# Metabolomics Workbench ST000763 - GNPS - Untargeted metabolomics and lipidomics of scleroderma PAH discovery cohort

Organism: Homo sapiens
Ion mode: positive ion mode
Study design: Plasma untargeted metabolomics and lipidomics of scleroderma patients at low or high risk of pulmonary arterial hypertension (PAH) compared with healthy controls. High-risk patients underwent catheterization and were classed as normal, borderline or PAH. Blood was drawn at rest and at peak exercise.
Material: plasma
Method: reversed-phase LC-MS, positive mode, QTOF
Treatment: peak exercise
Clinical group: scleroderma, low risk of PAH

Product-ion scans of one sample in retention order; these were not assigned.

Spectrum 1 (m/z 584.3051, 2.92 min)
major [> 10 %] | 539.252; 567.451; 549.444; 159.080; 483.181; 567.357; 567.478; 219.174; 531.449; 277.220
minor [≤ 10 %] | 253.127; 371.218; 88.115; 521.462; 548.376; 175.018; 549.426; 497.279

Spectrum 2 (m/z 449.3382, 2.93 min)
major [> 10 %] | 449.340; 59.063
minor [≤ 10 %] | 403.355; 386.344; 413.337; 88.111; 431.359; 102.133; 362.304; 432.355; 431.410; 328.975; 305.254

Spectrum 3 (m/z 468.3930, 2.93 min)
major [> 10 %] | 468.391; 433.367; 415.354; 405.372; 451.376; 283.173; 133.089
minor [≤ 10 %] | 88.112; 177.112; 451.403; 165.174; 387.359; 397.342; 283.197; 307.266; 389.354; 151.112; 293.239

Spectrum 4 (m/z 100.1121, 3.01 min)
major [> 10 %] | 55.057; 100.114; 83.087
minor [≤ 10 %] | 53.043; 58.070

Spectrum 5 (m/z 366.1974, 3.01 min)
major [> 10 %] | 279.093; 88.113; 366.200; 282.177; 349.290
minor [≤ 10 %] | 201.045; 223.107; 303.903; 331.251; 324.193; 283.148; 265.128; 197.094

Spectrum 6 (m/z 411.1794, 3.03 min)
major [> 10 %] | 411.177; 88.116; 350.970; 394.330; 133.060; 324.191; 150.021; 59.064; 105.070; 393.211; 393.367; 268.102; 202.951

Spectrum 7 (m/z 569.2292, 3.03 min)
major [> 10 %] | 569.230; 534.459
minor [≤ 10 %] | 552.466; 516.455; 534.435; 279.237; 418.377; 509.348; 508.921; 319.206; 498.445; 498.455; 280.234; 465.228; 567.423; 516.430

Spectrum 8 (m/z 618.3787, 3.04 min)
major [> 10 %] | 618.373; 88.113
minor [≤ 10 %] | 531.266; 573.319; 338.237; 337.236; 559.161; 88.079; 119.085

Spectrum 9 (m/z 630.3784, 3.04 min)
major [> 10 %] | 630.378; 531.273; 100.113
minor [≤ 10 %] | 119.085; 397.203; 411.185; 263.127; 133.066; 83.086; 307.128

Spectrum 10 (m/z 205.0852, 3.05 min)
major [> 10 %] | 118.089; 127.956; 88.109; 118.935; 103.007
minor [≤ 10 %] | 149.027; 59.075

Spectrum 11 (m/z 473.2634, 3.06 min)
major [> 10 %] | 473.261; 413.264; 59.063; 306.204
minor [≤ 10 %] | 220.184; 219.171; 88.117; 438.360; 414.269; 88.110; 309.213; 88.083; 146.102; 455.306; 102.127

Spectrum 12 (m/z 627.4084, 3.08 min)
major [> 10 %] | 219.175
minor [≤ 10 %] | 434.386; 610.405; 413.249; 610.386; 610.478; 567.200; 574.494; 59.064; 203.141; 592.500; 609.484; 567.381

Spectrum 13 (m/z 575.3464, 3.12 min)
major [> 10 %] | 575.344; 557.458
minor [≤ 10 %] | 558.472; 403.361; 558.448; 539.444; 279.233; 389.342; 515.335; 293.237; 516.317; 461.364; 173.139; 543.401; 425.331; 521.432

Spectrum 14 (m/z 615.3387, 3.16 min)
major [> 10 %] | 615.341; 580.505
minor [≤ 10 %] | 598.511; 497.279; 317.268; 281.249; 562.495; 318.271; 282.253; 264.239; 263.238; 300.264; 299.256; 245.226; 335.226; 597.447; 199.022; 179.144

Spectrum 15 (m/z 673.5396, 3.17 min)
major [> 10 %] | 329.243; 673.534; 367.281
minor [≤ 10 %] | 389.266; 613.501

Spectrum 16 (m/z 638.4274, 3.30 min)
major [> 10 %] | 638.419; 582.279; 59.063; 354.190
minor [≤ 10 %] | 353.189; 526.216; 581.280; 603.486; 553.425; 585.471; 337.033; 165.031; 394.091; 297.121; 636.286; 393.086; 621.304; 575.400

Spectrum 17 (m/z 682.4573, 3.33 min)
major [> 10 %] | 682.448; 637.339; 665.340; 581.276
minor [≤ 10 %] | 59.064; 531.271; 119.084; 665.515; 353.195; 525.223; 608.271; 680.214; 619.442; 297.125; 411.186; 545.252; 647.463; 646.390

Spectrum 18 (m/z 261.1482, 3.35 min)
major [> 10 %] | 98.977; 160.039; 99.978; 159.029; 140.005; 141.005; 201.064; 220.095; 158.997; 226.187
minor [≤ 10 %] | 201.052; 159.999; 201.025; 168.074

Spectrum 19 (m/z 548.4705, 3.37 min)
major [> 10 %] | 531.270; 548.465; 531.442; 119.086; 279.234; 251.202; 397.203
minor [≤ 10 %] | 263.131; 133.064; 513.432; 411.183; 383.296; 111.045; 307.118; 291.228; 495.422; 181.126; 95.086

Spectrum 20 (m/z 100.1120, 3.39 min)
major [> 10 %] | 55.057; 100.115; 83.088
minor [≤ 10 %] | 53.045; 58.069

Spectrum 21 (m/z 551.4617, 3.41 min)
major [> 10 %] | 533.448; 515.447; 534.461; 516.445; 439.140; 497.442; 533.478; 265.213; 491.345; 333.193; 534.419; 318.107; 413.275; 498.451; 473.437; 491.272
minor [≤ 10 %] | 487.459; 135.081

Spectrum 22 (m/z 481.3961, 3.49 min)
major [> 10 %] | 481.398; 88.113; 89.117; 464.404
minor [≤ 10 %] | 413.253; 394.241; 464.380; 413.277; 90.121; 90.089; 446.363; 361.203; 421.230; 207.036; 464.319; 125.100; 445.311; 139.113

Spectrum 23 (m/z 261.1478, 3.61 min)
major [> 10 %] | 98.976; 141.003; 159.032; 160.039; 158.998; 99.979; 201.063; 140.004; 244.149; 54.994
minor [≤ 10 %] | 220.057; 141.040; 160.002

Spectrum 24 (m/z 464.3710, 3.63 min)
major [> 10 %] | 447.286; 464.377; 74.098; 165.091; 429.375
minor [≤ 10 %] | 181.025; 423.333; 88.112; 447.122

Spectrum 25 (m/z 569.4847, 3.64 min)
major [> 10 %] | 534.461; 516.434; 552.476; 219.172; 280.235; 498.426; 351.217; 279.219; 488.455
minor [≤ 10 %] | 552.461; 509.255; 279.236; 119.090; 470.425; 88.112; 534.511; 516.457; 509.301

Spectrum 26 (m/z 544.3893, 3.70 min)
major [> 10 %] | 544.390; 88.114
minor [≤ 10 %] | 509.329; 413.273; 154.096; 527.333; 227.082; 527.390; 167.993; 414.266; 135.081; 224.020; 473.428; 154.129; 255.229; 527.460; 509.455; 503.324

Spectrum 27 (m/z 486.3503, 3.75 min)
major [> 10 %] | 486.355; 88.113
minor [≤ 10 %] | 469.399; 469.371; 433.408; 469.386; 451.406; 451.330; 468.359; 469.342; 399.263; 100.111; 217.966; 59.063

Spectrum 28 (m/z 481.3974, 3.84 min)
major [> 10 %] | 327.288; 481.397; 88.113; 89.116; 413.267
minor [≤ 10 %] | 394.264; 90.120; 464.372; 446.380; 445.392; 111.118

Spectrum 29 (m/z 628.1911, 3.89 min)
major [> 10 %] | 371.102; 628.192; 355.070; 445.120; 223.064; 341.018; 267.000; 281.051; 429.089
minor [≤ 10 %] | 611.164; 611.321; 593.151; 207.033; 297.081; 241.075; 414.267; 389.111; 413.263

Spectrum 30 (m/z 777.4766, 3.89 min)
major [> 10 %] | 777.479; 219.176; 648.326; 524.276; 704.387; 742.447
minor [≤ 10 %] | 686.376; 179.108; 592.269; 616.174; 630.307; 217.157; 346.182; 163.111; 468.205; 717.404; 759.513; 413.266

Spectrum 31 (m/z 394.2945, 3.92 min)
major [> 10 %] | 394.299; 151.029; 150.028; 149.023; 152.030
minor [≤ 10 %] | 195.123; 377.326; 282.169; 169.039; 167.033; 168.035; 281.167; 170.042; 349.331; 133.085; 127.089; 311.161; 57.071

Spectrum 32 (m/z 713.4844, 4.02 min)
major [> 10 %] | 713.488; 219.174; 528.272; 472.212
minor [≤ 10 %] | 163.111; 530.458; 654.463; 584.305; 653.399; 593.400; 678.440; 695.433; 654.429; 369.159; 323.180; 416.147; 695.403; 617.404

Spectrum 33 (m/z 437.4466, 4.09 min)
major [> 10 %] | 392.287; 88.114; 149.023; 437.447; 150.027; 419.392; 350.342; 167.033; 280.161
minor [≤ 10 %] | 391.284; 279.160; 168.037; 377.322; 420.326; 350.211; 262.154; 261.150; 113.133

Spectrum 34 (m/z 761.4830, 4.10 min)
major [> 10 %] | 761.483; 219.175; 744.455
minor [≤ 10 %] | 179.106; 688.393

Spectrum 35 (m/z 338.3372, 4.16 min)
major [> 10 %] | 338.340; 256.264
minor [≤ 10 %] | 321.274; 84.082; 303.303; 88.114; 296.209; 252.136; 100.113; 111.116; 170.091; 296.184; 255.154; 69.073; 128.046; 280.096; 255.137; 109.099

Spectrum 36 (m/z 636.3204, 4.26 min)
major [> 10 %] | 619.293; 636.322; 589.282
minor [≤ 10 %] | 563.234

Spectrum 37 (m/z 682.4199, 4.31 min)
major [> 10 %] | 665.346; 682.416; 531.273; 133.065; 119.086; 411.181; 237.163; 279.122; 545.250; 307.116; 641.271
minor [≤ 10 %] | 429.197; 619.403; 665.460; 441.181; 441.198; 397.203; 88.115

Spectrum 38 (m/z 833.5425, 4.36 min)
major [> 10 %] | 833.541; 219.174; 704.388
minor [≤ 10 %] | 686.377; 760.453; 524.279; 816.513; 542.284; 362.171; 468.211; 163.111; 486.222; 648.324; 630.310; 742.435; 380.185; 798.508; 413.265

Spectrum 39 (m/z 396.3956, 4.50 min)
major [> 10 %] | 59.063; 396.393
minor [≤ 10 %] | 88.116; 336.174; 379.297; 338.335

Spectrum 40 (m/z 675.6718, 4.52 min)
major [> 10 %] | 184.072; 338.341; 185.075; 186.076; 616.167; 321.310
minor [≤ 10 %] | 551.778; 303.303; 615.424; 675.662; 551.768

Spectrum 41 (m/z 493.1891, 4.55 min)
major [> 10 %] | 493.188; 223.051; 102.129
minor [≤ 10 %] | 103.132; 159.081; 241.060; 279.115; 335.176; 205.042; 381.071; 476.314; 287.028; 305.026; 437.136; 433.159; 147.116; 129.008; 475.181

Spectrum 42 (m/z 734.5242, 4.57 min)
major [> 10 %] | 734.517; 717.491; 699.479
minor [≤ 10 %] | 419.246; 261.220; 421.255; 403.250; 279.234; 401.233; 541.452; 681.466; 375.253; 263.240; 523.457; 383.221; 437.258; 327.080; 385.236

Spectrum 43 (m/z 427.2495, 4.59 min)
major [> 10 %] | 427.250; 179.001; 88.113; 164.986
minor [≤ 10 %] | 247.068; 410.410; 261.078; 329.146; 194.995; 192.974; 180.982; 89.119; 195.010; 100.120; 97.098; 196.975

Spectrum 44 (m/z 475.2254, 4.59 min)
major [> 10 %] | 419.166; 475.229; 418.162
minor [≤ 10 %] | 417.160; 363.103; 147.021; 148.024; 362.098; 335.181; 361.098; 149.026; 307.043; 165.032; 148.121; 229.002

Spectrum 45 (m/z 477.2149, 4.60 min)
major [> 10 %] | 417.159; 335.178; 361.097; 279.115; 271.206; 305.035; 223.053; 215.143
minor [≤ 10 %] | 477.216; 243.174; 213.164; 159.080; 193.042; 205.042; 147.117; 297.127

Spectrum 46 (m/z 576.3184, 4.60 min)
major [> 10 %] | 479.080; 520.108; 559.470; 576.326; 463.049; 541.457; 315.052; 88.113
minor [≤ 10 %] | 279.233; 299.027; 503.291; 541.478; 523.447; 535.136; 102.129; 463.075; 272.911; 423.024

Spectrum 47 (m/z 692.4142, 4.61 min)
major [> 10 %] | 643.288; 577.506; 88.116; 577.533; 413.274
minor [≤ 10 %] | 632.189; 184.070; 356.975

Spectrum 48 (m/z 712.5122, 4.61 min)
major [> 10 %] | 571.437; 712.518; 694.358; 88.114
minor [≤ 10 %] | 621.304; 565.249; 644.293; 89.116

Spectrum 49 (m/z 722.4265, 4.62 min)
major [> 10 %] | 722.429; 102.129; 621.310
minor [≤ 10 %] | 509.184; 565.249; 60.084; 720.128

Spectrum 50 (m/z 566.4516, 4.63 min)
major [> 10 %] | 566.451; 510.186; 454.126; 509.183; 223.052
minor [≤ 10 %] | 224.054; 280.118; 279.117; 453.121; 272.209; 398.063; 336.177; 104.110; 397.064; 335.178; 432.341; 298.128; 215.143

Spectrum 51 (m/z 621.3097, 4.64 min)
major [> 10 %] | 621.307; 509.183; 565.245; 453.121; 335.177; 279.114; 271.206; 223.052
minor [≤ 10 %] | 433.154; 397.060; 215.143; 243.175; 297.125; 241.063; 241.195; 213.164; 159.081; 619.328

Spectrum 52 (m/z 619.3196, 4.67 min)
major [> 10 %] | 431.134

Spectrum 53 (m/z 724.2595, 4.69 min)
major [> 10 %] | 623.316; 683.229; 102.129; 724.261; 622.313; 103.132
minor [≤ 10 %] | 621.312; 567.254; 511.193; 104.135; 667.198; 103.088

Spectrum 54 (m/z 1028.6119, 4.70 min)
major [> 10 %] | 621.309; 638.336; 1028.605
minor [≤ 10 %] | 565.246; 509.186; 391.285

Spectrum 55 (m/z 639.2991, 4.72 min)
major [> 10 %] | 622.311; 566.249; 510.187; 509.184
minor [≤ 10 %] | 454.126; 565.247; 336.181; 335.177; 453.122; 621.309; 279.114; 272.209; 280.117; 223.051; 271.205; 224.055

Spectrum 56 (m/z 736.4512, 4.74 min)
major [> 10 %] | 116.143; 623.313; 621.306
minor [≤ 10 %] | 701.467; 116.106; 676.413; 115.087; 184.073; 683.235; 719.506; 622.311; 622.338; 509.182; 511.184; 611.257; 676.377

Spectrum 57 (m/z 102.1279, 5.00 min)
major [> 10 %] | 102.130; 60.048; 60.085
minor [≤ 10 %] | 58.067; 74.099; 59.901

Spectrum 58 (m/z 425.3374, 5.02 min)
major [> 10 %] | 425.336; 88.115; 240.157
minor [≤ 10 %] | 408.341; 239.151; 133.093; 352.356; 165.087; 59.065; 102.129; 338.209; 338.225; 324.202

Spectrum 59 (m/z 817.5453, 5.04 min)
major [> 10 %] | 817.545; 688.394; 744.459; 219.174; 800.519; 632.331; 526.290; 470.228
minor [≤ 10 %] | 364.186; 576.266; 179.106; 163.109; 582.356; 713.483; 757.526; 697.519; 670.378; 503.295

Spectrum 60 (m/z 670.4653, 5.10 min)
major [> 10 %] | 653.464; 670.471; 519.366; 385.296; 501.359; 119.087
minor [≤ 10 %] | 239.237; 129.053; 135.083; 373.337; 635.457; 533.484; 189.167

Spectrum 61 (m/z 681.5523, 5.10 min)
major [> 10 %] | 681.546; 621.313; 622.476; 509.181; 498.484; 565.253
minor [≤ 10 %] | 622.317; 453.114; 335.178; 639.317; 184.076; 223.057; 59.062; 639.340; 622.363; 59.065; 468.483; 433.138

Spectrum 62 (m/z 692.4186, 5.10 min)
major [> 10 %] | 692.423; 88.113
minor [≤ 10 %] | 577.529; 520.494; 595.245; 414.263

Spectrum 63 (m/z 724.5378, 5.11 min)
major [> 10 %] | 724.535; 707.511; 689.509; 683.230
minor [≤ 10 %] | 531.469; 423.268; 267.234; 665.475; 249.222; 265.255; 407.238; 707.387; 159.028; 667.213; 513.472; 506.235; 102.132; 439.277

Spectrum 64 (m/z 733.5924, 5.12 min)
major [> 10 %] | 733.586; 184.073
minor [≤ 10 %] | 675.546; 716.517; 698.570; 715.591; 592.450; 282.278; 716.495; 715.554; 111.095; 219.181; 701.472; 125.005; 414.317

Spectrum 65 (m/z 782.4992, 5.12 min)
major [> 10 %] | 697.525; 764.561; 638.451; 184.074
minor [≤ 10 %] | 720.506; 514.455; 764.511; 724.547; 700.505; 514.472

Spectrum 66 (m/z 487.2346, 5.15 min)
major [> 10 %] | 417.157; 487.236; 97.076; 147.020
minor [≤ 10 %] | 229.002; 88.114; 210.988; 427.366; 89.118; 400.260; 364.966; 361.083; 305.032; 215.090

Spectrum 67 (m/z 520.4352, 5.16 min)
major [> 10 %] | 520.433; 88.114; 351.290; 503.379
minor [≤ 10 %] | 414.276; 369.298; 503.311; 413.268; 503.291; 102.129; 133.089

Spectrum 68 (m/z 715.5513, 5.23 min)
major [> 10 %] | 707.560; 715.552; 664.468; 648.492; 648.510; 698.521; 524.498; 540.481
minor [≤ 10 %] | 616.170; 574.472; 325.331; 600.493; 494.478; 184.074; 540.463

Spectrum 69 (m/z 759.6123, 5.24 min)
major [> 10 %] | 701.557; 184.073; 759.605

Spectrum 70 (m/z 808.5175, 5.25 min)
major [> 10 %] | 808.518; 723.538; 664.464
minor [≤ 10 %] | 540.475; 663.467; 184.074; 750.553; 643.435; 662.454; 623.511; 790.553; 662.483; 746.501

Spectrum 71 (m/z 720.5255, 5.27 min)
major [> 10 %] | 621.346; 720.531
minor [≤ 10 %] | 100.113; 184.074; 415.182; 518.495

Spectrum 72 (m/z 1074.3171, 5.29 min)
major [> 10 %] | 723.550; 1014.519; 664.456; 724.553; 723.527; 1057.380; 822.503; 1012.425; 724.525; 1043.029; 1043.652; 1012.469; 665.458; 1014.447
minor [≤ 10 %] | 726.502; 665.482; 581.280; 104.111

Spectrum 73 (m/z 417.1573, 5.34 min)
major [> 10 %] | 417.158; 361.091; 335.178
minor [≤ 10 %] | 223.054; 279.113; 271.208; 229.006; 400.322; 147.118; 400.359; 215.146; 147.019; 89.114; 277.133; 159.079; 279.095; 143.064; 361.114

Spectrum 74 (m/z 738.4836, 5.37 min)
major [> 10 %] | 721.524; 703.512; 545.492
minor [≤ 10 %] | 281.248; 439.270; 263.236; 423.274; 265.252; 421.258; 159.030; 403.246; 245.228; 685.501; 667.489; 88.113
